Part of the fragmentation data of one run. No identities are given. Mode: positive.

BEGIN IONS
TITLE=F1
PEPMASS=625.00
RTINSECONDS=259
149.0235 5
162.0378 5
311.1833 5
365.1209 100
366.1245 17
475.3253 6
508.2994 13
569.3139 8
620.3993 49
621.4028 16
END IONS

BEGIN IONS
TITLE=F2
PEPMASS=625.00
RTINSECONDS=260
160.0642 4
365.1211 100
365.3143 4
366.1249 18
475.3257 4
508.2989 8
569.3140 19
570.3170 5
620.3989 33
621.4026 11
END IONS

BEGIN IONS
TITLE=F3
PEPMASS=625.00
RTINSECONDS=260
160.0643 6
365.1212 100
365.3144 4
366.1248 18
464.2398 4
508.2990 9
569.3145 38
570.3177 10
620.3997 32
621.4030 11
END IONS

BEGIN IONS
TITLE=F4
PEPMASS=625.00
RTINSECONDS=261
160.0638 9
365.1208 100
366.1245 17
464.2396 7
508.2990 18
569.3141 79
570.3173 20
585.2869 5
620.3990 41
621.4022 13
END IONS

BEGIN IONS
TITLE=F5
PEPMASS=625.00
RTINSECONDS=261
160.0636 11
311.1830 7
365.1209 49
366.1242 8
508.2991 25
569.3141 100
570.3174 25
585.2879 7
620.3993 39
621.4024 12
END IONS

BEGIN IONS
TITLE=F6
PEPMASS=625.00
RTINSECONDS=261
160.0635 12
311.1825 8
365.1205 16
508.2991 22
509.3011 5
569.3139 100
570.3170 25
585.2880 6
620.3987 32
621.4018 10
END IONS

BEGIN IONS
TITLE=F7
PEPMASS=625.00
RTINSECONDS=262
160.0638 15
184.0641 6
311.1839 9
508.2997 16
569.3145 100
570.3175 25
571.3205 5
585.2888 7
620.3995 30
621.4025 10
END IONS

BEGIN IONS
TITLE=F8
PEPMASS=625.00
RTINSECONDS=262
160.0636 13
184.0639 5
311.1833 8
508.2994 10
569.3143 100
570.3176 25
571.3202 5
585.2881 7
620.3995 30
621.4025 9
END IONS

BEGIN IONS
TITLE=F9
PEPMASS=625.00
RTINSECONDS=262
133.0859 4
160.0639 7
311.1836 7
508.2996 8
569.3146 100
570.3175 26
571.3205 6
585.2889 7
620.3997 19
621.4030 6
END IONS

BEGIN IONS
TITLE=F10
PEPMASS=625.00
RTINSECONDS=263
133.0863 6
184.1337 4
311.1837 5
508.3001 8
547.3331 5
569.3149 100
570.3188 19
585.2888 9
620.3996 11
621.4026 4
END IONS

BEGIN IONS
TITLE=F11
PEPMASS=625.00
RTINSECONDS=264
133.0864 5
184.1332 5
311.1835 5
508.2996 5
569.3144 100
570.3178 26
571.3202 6
583.2936 6
585.2892 7
620.3991 10
END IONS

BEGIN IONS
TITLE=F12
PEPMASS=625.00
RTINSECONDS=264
166.1236 7
184.1333 14
284.2230 7
311.1838 12
421.2408 7
435.2200 8
569.3146 100
570.3179 25
583.2944 11
620.3988 21
END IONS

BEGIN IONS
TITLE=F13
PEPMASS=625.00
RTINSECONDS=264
166.1228 30
184.1339 66
208.1130 20
284.2224 30
311.1830 36
421.2404 27
435.2206 27
569.3141 100
570.3172 24
620.3990 45
END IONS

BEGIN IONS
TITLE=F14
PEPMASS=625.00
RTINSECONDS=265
166.1229 47
184.1334 100
273.1635 25
284.2227 46
311.1833 42
347.2042 26
421.2410 35
435.2199 32
569.3141 31
620.3981 24
END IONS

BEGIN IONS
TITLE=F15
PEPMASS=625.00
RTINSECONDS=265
166.1230 48
184.1334 100
273.1641 33
284.2224 51
311.1830 66
347.2043 35
361.1830 30
421.2406 55
435.2197 41
479.2457 30
END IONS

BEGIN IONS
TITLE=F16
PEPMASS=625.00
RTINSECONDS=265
166.1230 28
184.1337 63
273.1659 34
284.2227 32
311.1833 100
347.2034 37
361.1837 38
421.2406 85
435.2200 49
449.3091 38
END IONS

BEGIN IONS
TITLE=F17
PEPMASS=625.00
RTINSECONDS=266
112.1125 23
184.1333 24
273.1667 31
311.1833 100
347.2042 34
361.1837 39
421.2411 91
435.2201 52
449.3100 58
465.2674 22
END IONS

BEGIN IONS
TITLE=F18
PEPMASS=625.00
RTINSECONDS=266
112.1122 27
273.1672 40
311.1836 100
347.2042 43
361.1833 47
421.2411 96
435.2205 77
449.3097 70
451.2507 19
465.2677 34
END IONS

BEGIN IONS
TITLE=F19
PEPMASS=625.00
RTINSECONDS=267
112.1123 38
122.0243 27
273.1665 46
311.1833 100
347.2037 51
361.1833 61
421.2412 100
435.2199 89
449.3097 70
465.2668 38
END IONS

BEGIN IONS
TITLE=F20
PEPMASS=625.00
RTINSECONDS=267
112.1128 36
122.0239 29
273.1662 35
311.1837 80
347.2042 44
361.1836 56
421.2414 100
435.2203 75
449.3098 43
479.2473 25
END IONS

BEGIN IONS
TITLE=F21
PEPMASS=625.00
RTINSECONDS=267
112.1126 28
122.0241 25
273.1659 32
311.1831 62
347.2040 35
361.1829 47
421.2408 100
435.2200 63
449.1996 21
449.3102 24
END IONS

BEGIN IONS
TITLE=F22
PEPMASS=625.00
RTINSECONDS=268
112.1124 26
122.0243 25
259.1267 26
273.1659 42
311.1835 61
347.2043 33
361.1836 52
421.2411 100
435.2200 64
449.2000 22
END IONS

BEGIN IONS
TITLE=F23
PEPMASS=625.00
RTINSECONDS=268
112.1131 29
259.1268 28
273.1657 68
311.1830 56
347.2043 36
361.1835 58
421.2410 100
435.2197 74
449.2001 25
449.3093 38
END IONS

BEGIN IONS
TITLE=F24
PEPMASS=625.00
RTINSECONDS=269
112.1124 28
255.1492 27
273.1669 100
311.1826 48
347.2044 33
361.1839 59
421.2416 93
435.2198 78
449.3094 56
613.3398 40
END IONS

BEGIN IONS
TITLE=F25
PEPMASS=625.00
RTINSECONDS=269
112.1124 26
255.1501 28
273.1664 100
311.1828 36
361.1840 43
421.2415 83
435.2201 65
449.3099 41
613.3403 100
614.3437 26
END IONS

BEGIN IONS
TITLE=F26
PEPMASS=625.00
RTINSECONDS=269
112.1128 14
255.1492 11
273.1661 56
307.2382 12
311.1830 20
361.1830 17
421.2408 54
435.2198 37
613.3404 100
614.3442 28
END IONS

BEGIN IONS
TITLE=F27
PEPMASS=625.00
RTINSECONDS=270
273.1664 40
307.2385 8
311.1838 13
319.2383 9
361.1835 10
421.2417 43
422.2450 8
435.2200 29
613.3411 100
614.3448 26
END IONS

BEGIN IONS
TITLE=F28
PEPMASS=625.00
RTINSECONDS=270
273.1660 31
311.1833 8
319.2380 10
361.1828 7
421.2408 29
435.2192 21
588.4091 7
613.3401 100
614.3431 26
615.3459 6
END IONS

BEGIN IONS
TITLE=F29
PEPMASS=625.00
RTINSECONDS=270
273.1669 26
311.1841 7
319.2383 12
361.1835 6
421.2411 22
435.2197 15
588.4092 6
613.3406 100
614.3442 27
615.3459 6
END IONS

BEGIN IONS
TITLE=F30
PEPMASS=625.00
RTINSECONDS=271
133.0870 5
273.1679 22
311.1839 7
319.2386 12
421.2414 17
435.2210 8
591.3596 5
613.3411 100
614.3450 27
615.3469 6
END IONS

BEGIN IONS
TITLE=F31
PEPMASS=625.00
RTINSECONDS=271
133.0864 5
273.1678 16
311.1834 4
319.2383 9
421.2410 7
591.3591 5
613.3409 100
613.5914 3
614.3447 27
615.3463 6
END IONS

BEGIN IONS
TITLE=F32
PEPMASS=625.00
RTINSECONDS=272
133.0863 6
273.1675 12
311.1831 3
319.2388 8
421.2406 3
591.3589 7
608.3853 4
613.3398 100
614.3448 22
615.3511 3
END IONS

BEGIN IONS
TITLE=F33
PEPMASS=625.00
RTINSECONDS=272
133.0863 5
273.1680 8
311.1833 3
319.2385 6
591.3594 5
608.3864 3
613.3412 100
613.5915 4
614.3448 28
615.3463 7
END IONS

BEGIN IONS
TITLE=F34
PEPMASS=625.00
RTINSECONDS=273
133.0859 5
137.0706 4
273.1680 10
311.1835 6
319.2385 12
449.3098 3
591.3590 5
613.3409 100
614.3446 27
615.3463 6
END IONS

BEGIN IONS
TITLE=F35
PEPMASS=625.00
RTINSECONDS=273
137.0709 14
205.0803 8
219.1497 12
273.1678 15
311.1837 12
319.2384 39
320.2406 7
449.3103 9
613.3408 100
614.3446 27
END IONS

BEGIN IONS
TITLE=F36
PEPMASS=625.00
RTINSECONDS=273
137.0712 37
205.0802 17
219.1494 30
273.1678 22
311.1826 17
319.2382 100
320.2414 20
399.2283 15
449.3100 17
613.3407 53
END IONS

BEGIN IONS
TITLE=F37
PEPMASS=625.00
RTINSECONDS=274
109.0762 13
137.0711 34
205.0799 13
219.1495 29
273.1682 19
311.1834 14
319.2384 100
320.2414 21
399.2260 14
449.3099 17
END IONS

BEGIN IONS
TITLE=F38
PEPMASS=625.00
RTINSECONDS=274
114.0918 11
137.0712 33
219.1498 28
273.1675 25
311.1836 16
319.2384 100
320.2413 19
436.2781 11
449.3098 33
621.3834 15
END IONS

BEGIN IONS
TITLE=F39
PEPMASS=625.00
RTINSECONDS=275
137.0710 33
219.1498 28
273.1677 46
311.1831 29
319.2385 100
320.2411 20
449.3100 80
479.2468 20
523.2735 21
621.3841 48
END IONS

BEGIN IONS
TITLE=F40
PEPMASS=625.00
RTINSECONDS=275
84.9599 27
273.1678 58
295.0724 33
311.1833 37
319.2381 69
449.3098 100
465.2675 41
479.2465 37
523.2737 31
621.3831 88
END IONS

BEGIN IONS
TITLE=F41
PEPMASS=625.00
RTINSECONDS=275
114.0919 29
273.1672 36
295.0721 46
311.1834 39
319.2377 38
449.3101 63
465.2676 53
479.2467 48
523.2731 36
621.3838 100
END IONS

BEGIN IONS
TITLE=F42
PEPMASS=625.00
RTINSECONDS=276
112.1124 30
295.0725 76
311.1837 34
351.1784 33
354.2545 40
465.2672 69
479.2467 61
523.2729 37
621.3841 100
622.3878 31
END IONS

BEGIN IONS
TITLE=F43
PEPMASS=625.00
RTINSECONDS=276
112.1124 35
186.0918 43
295.0717 78
311.1822 33
351.1778 33
354.2537 32
465.2670 100
479.2458 64
509.2924 31
621.3830 98
END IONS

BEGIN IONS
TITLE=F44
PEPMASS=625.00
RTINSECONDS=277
112.1121 26
186.0915 43
295.0721 49
311.1820 25
465.2672 100
466.2724 22
479.2459 53
509.2924 24
621.3833 84
622.3860 25
END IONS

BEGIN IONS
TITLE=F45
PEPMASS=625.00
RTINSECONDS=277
112.1122 25
186.0914 31
295.0719 25
311.1827 25
319.2383 29
391.2306 25
465.2668 91
479.2461 56
621.3835 100
622.3873 32
END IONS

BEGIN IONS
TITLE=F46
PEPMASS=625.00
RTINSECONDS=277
112.1122 20
200.0711 22
311.1834 16
319.2388 26
391.2307 24
405.2095 19
465.2671 60
479.2462 55
621.3834 100
622.3869 32
END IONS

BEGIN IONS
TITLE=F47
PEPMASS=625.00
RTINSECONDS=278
112.1122 24
200.0711 28
258.1365 21
319.2386 22
391.2304 24
405.2097 26
465.2672 53
479.2462 59
621.3837 100
622.3871 31
END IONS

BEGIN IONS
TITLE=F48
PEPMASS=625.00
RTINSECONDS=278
112.1123 32
149.0242 22
200.0714 38
258.1367 31
391.2303 28
405.2097 33
465.2671 78
479.2468 61
621.3837 100
622.3866 32
END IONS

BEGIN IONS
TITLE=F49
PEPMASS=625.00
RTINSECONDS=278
112.1122 33
200.0702 31
258.1364 36
273.1608 23
391.2296 28
405.2086 33
465.2665 100
479.2461 50
621.3830 91
622.3862 30
END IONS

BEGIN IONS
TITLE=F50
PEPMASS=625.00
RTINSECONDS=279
112.1125 26
200.0714 26
258.1368 38
305.1006 27
391.2298 27
405.2100 32
465.2672 95
479.2463 44
621.3835 100
622.3874 32
END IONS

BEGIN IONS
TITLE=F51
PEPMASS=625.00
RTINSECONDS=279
149.0242 31
176.0584 27
258.1371 48
273.1602 30
305.1006 34
405.2094 35
465.2669 81
479.2457 38
621.3834 100
622.3865 32
END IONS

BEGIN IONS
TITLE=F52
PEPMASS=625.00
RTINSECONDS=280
149.0238 43
176.0586 48
200.0708 36
258.1367 82
273.1607 53
305.1001 52
405.2104 45
465.2671 97
479.2461 49
621.3829 100
END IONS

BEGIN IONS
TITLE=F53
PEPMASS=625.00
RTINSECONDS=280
133.0865 30
149.0244 32
176.0583 39
258.1371 72
273.1610 47
305.1007 36
405.2096 34
465.2676 100
479.2465 46
621.3840 64
END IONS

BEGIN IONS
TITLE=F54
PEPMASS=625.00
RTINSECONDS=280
133.0864 28
176.0585 26
258.1367 47
273.1603 27
305.0999 21
405.2099 28
465.2672 100
466.2708 21
479.2466 51
621.3831 40
END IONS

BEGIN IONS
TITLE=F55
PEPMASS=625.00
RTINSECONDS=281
133.0859 22
258.1365 27
305.0995 17
391.2305 16
405.2099 27
465.2672 100
466.2712 21
479.2464 60
549.3065 21
621.3831 33
END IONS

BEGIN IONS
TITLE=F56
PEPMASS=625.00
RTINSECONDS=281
149.0238 16
224.1436 20
317.1933 19
405.2098 28
465.2673 100
466.2710 20
479.2468 65
549.3081 21
562.3937 32
621.3838 30
END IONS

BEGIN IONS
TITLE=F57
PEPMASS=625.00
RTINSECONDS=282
149.0243 20
305.1004 20
317.1939 22
365.1935 18
405.2100 27
465.2668 100
466.2712 21
479.2465 66
562.3935 44
609.2214 19
END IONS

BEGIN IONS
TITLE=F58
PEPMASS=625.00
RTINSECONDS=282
149.0235 19
305.0999 20
317.1932 20
365.1944 20
405.2101 23
465.2672 100
466.2713 20
479.2469 49
562.3941 37
609.2236 20
END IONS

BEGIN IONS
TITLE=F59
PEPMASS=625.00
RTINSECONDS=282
149.0236 27
160.0398 17
305.1006 29
317.1940 26
365.1937 28
405.2097 23
465.2673 100
466.2709 21
479.2467 43
562.3948 32
END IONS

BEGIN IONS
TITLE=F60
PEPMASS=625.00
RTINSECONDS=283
149.0237 41
160.0401 31
200.0713 30
305.1002 47
317.1938 39
365.1937 37
405.2099 27
465.2674 100
479.2467 47
562.3936 29
END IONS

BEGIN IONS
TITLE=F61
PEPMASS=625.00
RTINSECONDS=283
149.0240 82
160.0396 65
161.0476 59
177.1031 45
200.0714 69
305.1006 92
317.1945 72
365.1934 69
465.2673 100
479.2464 61
END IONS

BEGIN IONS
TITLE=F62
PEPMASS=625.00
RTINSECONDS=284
84.9602 100
112.1126 53
114.0922 53
149.0237 93
160.0400 81
161.0474 90
200.0713 95
305.1009 94
317.1947 78
365.1948 76
END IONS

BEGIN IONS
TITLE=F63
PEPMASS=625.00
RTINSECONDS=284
149.0239 75
160.0398 100
161.0477 80
184.1127 75
200.0715 98
200.1441 70
305.1006 81
317.1938 63
365.1941 83
562.3927 71
END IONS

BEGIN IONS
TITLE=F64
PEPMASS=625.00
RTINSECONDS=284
149.0238 48
160.0393 78
161.0470 66
184.1128 84
185.1193 50
200.0709 100
200.1441 77
317.1934 52
365.1935 83
562.3934 74
END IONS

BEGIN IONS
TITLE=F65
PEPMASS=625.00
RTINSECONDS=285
144.0450 47
160.0396 38
161.0468 30
184.1130 53
185.1195 32
200.0713 100
200.1436 46
317.1950 37
365.1937 67
562.3938 50
END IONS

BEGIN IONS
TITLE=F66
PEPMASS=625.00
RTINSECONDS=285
114.0918 19
144.0448 46
184.1124 29
200.0716 100
200.1438 26
307.1527 21
317.1937 30
365.1938 69
509.2941 22
562.3942 32
END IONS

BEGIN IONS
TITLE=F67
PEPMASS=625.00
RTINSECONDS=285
114.0916 20
144.0447 42
200.0713 100
307.1523 22
317.1938 32
365.1941 72
396.2283 24
509.2936 32
523.2731 25
562.3941 34
END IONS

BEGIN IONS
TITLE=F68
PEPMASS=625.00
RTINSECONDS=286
114.0921 27
144.0453 34
200.0714 100
307.1533 27
317.1940 46
365.1939 83
396.2287 52
509.2934 57
523.2734 46
562.3935 49
END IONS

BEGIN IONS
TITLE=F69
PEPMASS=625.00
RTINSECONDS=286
84.9601 29
114.0918 33
200.0708 58
317.1939 44
331.1727 33
365.1939 71
396.2289 62
509.2935 100
523.2739 57
562.3944 61
END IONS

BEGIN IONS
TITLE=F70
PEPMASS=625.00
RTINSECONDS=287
114.0914 31
279.0950 30
317.1954 34
331.1731 29
362.1910 30
365.1936 51
396.2281 42
509.2942 100
523.2747 64
562.3947 67
END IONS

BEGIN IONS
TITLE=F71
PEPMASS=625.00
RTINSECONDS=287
114.0917 36
133.0858 30
317.1941 31
362.1911 35
365.1938 51
442.2348 29
509.2934 99
523.2737 83
562.3936 100
563.3964 30
END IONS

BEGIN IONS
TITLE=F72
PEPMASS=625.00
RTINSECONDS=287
114.0920 24
118.0658 24
133.0864 24
145.0764 29
362.1905 32
365.1939 39
509.2930 61
523.2740 66
562.3942 100
563.3964 27
END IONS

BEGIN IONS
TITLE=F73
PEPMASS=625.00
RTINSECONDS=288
118.0657 44
133.0868 27
145.0762 54
227.1550 28
362.1916 38
365.1942 44
509.2939 62
523.2740 55
562.3949 100
563.3966 28
END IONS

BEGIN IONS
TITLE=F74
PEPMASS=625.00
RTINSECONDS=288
118.0656 77
133.0866 30
145.0767 90
227.1549 48
362.1916 38
365.1940 52
509.2939 81
523.2742 49
562.3950 100
563.3978 30
END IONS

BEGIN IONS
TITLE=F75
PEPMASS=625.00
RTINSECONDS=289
118.0653 82
145.0762 100
227.1553 57
362.1920 22
365.1936 47
450.2939 29
509.2932 68
523.2738 37
562.3938 65
563.3975 18
END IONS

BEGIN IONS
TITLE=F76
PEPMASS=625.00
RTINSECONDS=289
114.0918 12
118.0657 88
145.0762 100
227.1550 57
228.1586 13
365.1942 46
450.2939 29
509.2935 59
523.2750 29
562.3939 36
END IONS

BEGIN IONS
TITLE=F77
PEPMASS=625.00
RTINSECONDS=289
118.0657 85
145.0765 100
227.1554 59
228.1593 13
365.1938 39
450.2938 35
509.2938 56
510.2979 12
523.2750 24
562.3941 22
END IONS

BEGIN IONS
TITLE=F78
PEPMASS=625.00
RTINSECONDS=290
118.0656 82
145.0766 100
227.1553 55
228.1587 13
365.1941 30
450.2948 38
509.2941 55
510.2984 11
523.2762 20
562.3950 16
END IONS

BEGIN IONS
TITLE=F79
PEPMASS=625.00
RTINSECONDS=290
118.0655 81
145.0764 100
227.1548 54
228.1588 12
365.1941 30
450.2938 30
509.2936 54
510.2973 12
523.2753 20
562.3937 16
END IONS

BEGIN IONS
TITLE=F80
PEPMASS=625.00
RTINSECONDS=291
118.0656 85
145.0764 100
162.0380 12
227.1550 57
228.1587 12
365.1939 40
450.2947 23
509.2939 55
523.2745 27
562.3946 20
END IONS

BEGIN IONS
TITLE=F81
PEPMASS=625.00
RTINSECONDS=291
118.0656 84
145.0765 100
162.0379 23
227.1553 57
365.1942 65
437.0822 16
450.2939 21
509.2942 64
523.2745 40
562.3943 33
END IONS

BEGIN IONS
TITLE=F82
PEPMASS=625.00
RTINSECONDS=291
118.0654 72
145.0764 79
162.0376 43
227.1552 45
365.1936 100
437.0811 32
450.2936 25
509.2935 86
523.2747 60
562.3936 52
END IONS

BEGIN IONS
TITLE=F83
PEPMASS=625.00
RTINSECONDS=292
118.0657 33
145.0765 32
162.0381 39
365.1940 94
437.0819 33
450.2944 30
509.2942 100
510.2971 22
523.2773 63
562.3937 46
END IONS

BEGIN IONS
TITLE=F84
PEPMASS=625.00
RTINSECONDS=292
162.0382 25
307.1521 18
365.1939 92
366.1979 18
437.0820 19
450.2942 37
509.2934 100
510.2975 21
523.2776 54
562.3934 25
END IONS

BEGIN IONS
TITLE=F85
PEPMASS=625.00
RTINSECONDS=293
114.0916 13
162.0381 12
307.1529 19
361.2206 16
365.1942 100
366.1982 20
450.2943 44
509.2941 88
510.2966 19
523.2811 48
END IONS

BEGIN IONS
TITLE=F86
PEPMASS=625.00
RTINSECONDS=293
114.0916 12
307.1520 17
347.1828 10
361.2205 15
365.1939 100
366.1972 18
450.2939 46
509.2938 68
510.2961 14
523.2822 45
END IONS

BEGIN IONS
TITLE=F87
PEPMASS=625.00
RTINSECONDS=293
114.0915 14
233.2020 15
307.1526 19
361.2208 18
365.1942 100
366.1973 20
450.2945 74
451.2976 16
509.2942 55
523.2885 62
END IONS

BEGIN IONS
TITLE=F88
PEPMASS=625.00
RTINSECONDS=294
114.0917 17
233.2019 15
307.1527 15
361.2213 19
365.1945 68
450.2944 100
451.2974 24
509.2949 22
523.2933 56
547.3012 17
END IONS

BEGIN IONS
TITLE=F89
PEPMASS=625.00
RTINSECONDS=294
114.0921 14
233.2025 13
311.1836 13
361.2212 15
365.1946 34
384.2048 13
450.2948 100
451.2984 24
523.2961 30
547.3029 14
END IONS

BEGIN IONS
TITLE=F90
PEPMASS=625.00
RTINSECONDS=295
114.0916 12
233.2025 13
307.1530 11
311.1840 14
361.2210 14
365.1952 24
384.2047 15
450.2948 100
451.2980 23
523.2961 14
END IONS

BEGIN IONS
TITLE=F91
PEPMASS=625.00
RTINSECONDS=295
114.0919 13
233.2023 18
307.1530 16
311.1840 21
361.2199 20
365.1944 29
384.2049 29
450.2944 100
451.2981 23
553.3195 14
END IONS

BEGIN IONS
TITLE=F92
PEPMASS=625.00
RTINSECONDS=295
133.0864 27
151.1233 28
233.2014 46
307.1522 27
311.1842 26
361.2201 37
365.1932 56
384.2041 69
450.2942 100
553.3205 39
END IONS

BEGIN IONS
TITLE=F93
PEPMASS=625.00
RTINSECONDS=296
151.1233 56
233.2018 100
307.1526 34
361.2200 57
365.1937 82
384.2049 88
450.2933 61
549.3620 38
553.3193 58
567.2999 40
END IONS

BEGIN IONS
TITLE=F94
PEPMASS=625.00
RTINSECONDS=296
114.0920 31
151.1233 56
233.2019 100
361.2196 61
365.1938 80
375.1986 32
384.2040 48
549.3629 31
553.3198 54
567.2990 47
END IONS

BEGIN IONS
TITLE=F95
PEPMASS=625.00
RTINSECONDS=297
114.0921 41
151.1231 57
233.2020 100
307.1510 36
361.2194 79
365.1935 100
375.1990 50
549.3629 33
553.3196 79
567.2991 68
END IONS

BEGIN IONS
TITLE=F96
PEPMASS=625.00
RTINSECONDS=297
114.0922 38
233.2016 48
302.2124 68
307.1532 39
311.1840 34
361.2200 74
365.1944 95
375.2000 50
553.3205 100
567.3007 73
END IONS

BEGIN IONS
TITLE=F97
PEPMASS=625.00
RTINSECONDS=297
84.9601 23
114.0919 28
302.2122 100
307.1530 25
311.1839 28
361.2195 54
365.1941 70
375.2000 43
553.3198 82
567.2984 53
END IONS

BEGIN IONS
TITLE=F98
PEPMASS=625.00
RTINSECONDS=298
114.0922 18
302.2122 100
303.2152 19
307.1521 18
311.1836 25
361.2184 33
365.1937 38
375.1994 29
553.3204 66
567.2991 34
END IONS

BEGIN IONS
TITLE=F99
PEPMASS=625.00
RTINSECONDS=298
206.0275 18
302.2120 100
303.2151 20
311.1837 22
361.2199 27
365.1936 32
375.2002 24
553.3201 72
554.3239 18
567.2988 30
END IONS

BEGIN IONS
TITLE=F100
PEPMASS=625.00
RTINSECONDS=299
206.0278 30
289.1377 18
302.2122 87
311.1834 18
361.2189 28
365.1936 36
375.1996 26
553.3199 100
554.3237 25
567.2992 33
END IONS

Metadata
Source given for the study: cover crops
Run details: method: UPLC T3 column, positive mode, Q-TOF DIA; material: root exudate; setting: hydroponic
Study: CoverCrop RootExudates LCMS/MS DIA
